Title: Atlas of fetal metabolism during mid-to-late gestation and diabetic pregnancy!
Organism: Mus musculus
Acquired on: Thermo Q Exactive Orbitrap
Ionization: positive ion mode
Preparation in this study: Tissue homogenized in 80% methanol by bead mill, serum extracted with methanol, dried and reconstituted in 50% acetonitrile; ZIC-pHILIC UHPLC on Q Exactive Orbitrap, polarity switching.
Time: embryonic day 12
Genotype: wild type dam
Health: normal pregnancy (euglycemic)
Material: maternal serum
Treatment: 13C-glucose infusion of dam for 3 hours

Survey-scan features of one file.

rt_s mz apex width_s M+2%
142 313.3199 3.5e5 88 -
142 162.0578 1.0e5 39 -
142 201.1880 1.0e5 30 -
142 874.7805 9.3e4 49 -
142 563.8946 8.3e4 24 -
142 200.1275 7.6e4 37 -
145 342.3100 3.5e5 91 -
145 218.1743 2.2e5 48 -
145 509.2771 1.7e5 72 -
145 210.1093 1.4e5 49 -
145 149.0228 1.3e5 439 -
145 367.3306 9.8e4 15 -
145 132.1016 8.4e4 40 -
148 283.2336 1.6e5 27 -
148 280.2155 1.4e5 27 -
148 214.1542 1.0e5 49 -
148 872.7654 7.2e4 30 -
151 282.2159 3.3e5 18 -
151 192.0683 2.4e5 52 -
151 127.0499 9.2e4 37 -
151 202.1065 8.8e4 36 -
151 248.1103 6.1e4 43 -
151 212.0313 5.2e4 37 -
151 299.4401 4.5e4 31 -
154 282.2468 3.5e5 21 -
154 86.0603 1.3e5 49 -
154 150.0579 1.2e5 31 -
154 191.1635 1.0e5 206 -
154 609.3420 9.0e4 18 -
157 404.3256 2.4e5 25 -
157 283.4053 1.4e5 33 -
157 154.0493 8.8e4 31 -
157 136.0212 7.0e4 76 -
157 468.1896 6.3e4 43 -
157 136.0389 5.7e4 31 -
157 124.0521 3.9e4 12 -
160 130.0860 2.9e5 34 -
160 159.1123 1.2e5 58 -
160 280.2498 8.8e4 18 -
160 124.0966 7.8e4 31 -
